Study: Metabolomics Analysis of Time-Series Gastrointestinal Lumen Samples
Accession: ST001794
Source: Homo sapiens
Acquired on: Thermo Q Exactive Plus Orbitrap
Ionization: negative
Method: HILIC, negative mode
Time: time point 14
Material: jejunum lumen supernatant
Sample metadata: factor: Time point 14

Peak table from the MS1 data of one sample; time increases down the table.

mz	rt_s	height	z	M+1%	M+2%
188.0914	176	3.5e5	-	-	-
223.0599	176	2.8e5	-	-	-
315.0863	176	1.9e5	-	-	-
201.0754	176	1.8e5	-	-	-
265.0708	176	1.6e5	-	-	-
263.0221	176	1.6e5	-	-	-
279.0863	176	1.5e5	-	-	-
239.0913	176	1.3e5	-	-	-
266.0167	176	1.3e5	2	31	-
277.0706	176	1.2e5	-	-	-
319.0812	176	1.0e5	-	-	-
195.0495	176	1.0e5	-	-	-
243.0863	176	8.1e4	-	-	-
231.0862	176	7.8e4	-	-	-
251.1026	176	7.8e4	-	-	-
269.1021	176	7.4e4	-	-	-
103.0384	177	5.1e5	-	-	-
225.0392	177	3.9e5	1	11	-
251.0548	177	1.9e5	-	-	-
353.0866	177	1.6e5	-	-	-
185.0441	177	1.6e5	-	-	-
121.0278	177	1.3e5	-	-	-
307.0813	177	1.2e5	-	-	-
98.9051	177	9.2e4	-	-	-
292.0816	177	7.9e4	-	-	-
171.0647	177	7.9e4	-	-	-
222.0758	177	7.5e4	-	-	-
129.0177	177	3.1e5	-	-	-
195.0284	177	2.5e5	-	-	-
197.0553	177	1.9e5	-	-	-
140.9844	177	1.4e5	-	-	-
197.0442	177	1.3e5	-	-	-
215.0911	177	1.1e5	-	-	-
209.0806	177	9.3e4	-	-	-
289.0707	177	8.2e4	-	-	-
275.0761	177	8.2e4	-	-	-
115.0133	177	7.6e4	-	-	-
194.9954	178	3.8e5	-	-	-
111.0072	178	1.8e5	-	-	-
173.9610	178	1.7e5	-	-	-
243.0499	178	1.5e5	-	-	-
415.0325	178	9.4e4	-	-	-
196.0238	178	9.0e4	-	-	-
391.1235	178	7.9e4	-	-	-
269.6272	178	7.9e4	-	-	-
210.0759	178	1.3e5	-	-	-
197.0805	178	1.2e5	-	-	-
215.0548	179	4.5e5	1	10	-
220.0602	179	2.8e5	-	-	-
204.0652	179	2.5e5	-	-	-
350.1217	179	2.4e5	-	-	-
192.0652	179	1.7e5	-	-	-
568.2931	179	9.2e4	1	39	-
132.8662	179	3.9e5	-	-	-
119.0305	180	3.0e5	-	-	-
84.0075	180	2.3e5	-	-	-
134.8930	180	1.7e5	-	-	-
255.0863	180	1.6e5	1	14	-
96.9584	180	1.2e5	-	-	-
85.0027	180	9.8e4	-	-	-
145.9220	180	9.4e4	-	-	-
118.0341	180	8.0e4	-	-	-
278.1085	180	7.8e4	-	-	-
154.0130	180	3.3e5	-	-	-
147.0646	180	1.7e5	-	-	-
99.9241	180	8.1e4	-	-	-
164.9847	181	5.1e5	1	6	-
221.9016	182	8.5e4	-	-	-
241.1182	182	3.1e5	1	12	-
169.8324	182	2.4e5	-	-	-
167.8351	182	2.1e5	-	-	-
157.0490	184	1.9e5	-	-	-
133.9901	185	2.7e5	-	-	-
207.0497	185	4.8e5	1	8	-
157.0126	185	4.1e5	1	8	-
229.0472	185	3.2e5	1	7	35
187.0597	185	2.5e5	1	11	-
236.0916	185	2.0e5	1	15	-
239.0761	186	5.4e5	1	8	-
89.0228	186	3.6e5	-	-	-
171.8300	186	1.2e5	-	-	-
134.0595	187	1.0e5	-	-	-
116.9269	187	3.1e5	-	-	-
128.0337	187	1.1e5	-	-	-
181.0603	188	4.4e5	1	8	-
144.0650	188	2.9e5	1	9	-
196.0601	188	2.0e5	1	9	-
213.0391	188	1.8e5	1	13	-
170.0443	188	1.8e5	1	10	-
249.0161	188	9.6e4	-	-	-
65.0129	188	3.0e5	-	-	-
160.9339	189	1.5e5	-	-	-
349.0918	189	1.1e5	1	20	-
169.0491	189	4.1e5	-	-	-
188.0914	189	2.7e5	1	10	-
251.0761	189	2.0e5	-	-	-
181.9936	189	1.5e5	-	-	-
111.0071	189	9.5e4	-	-	-
61.9868	190	4.3e5	-	-	-
156.0286	191	1.6e5	-	-	-
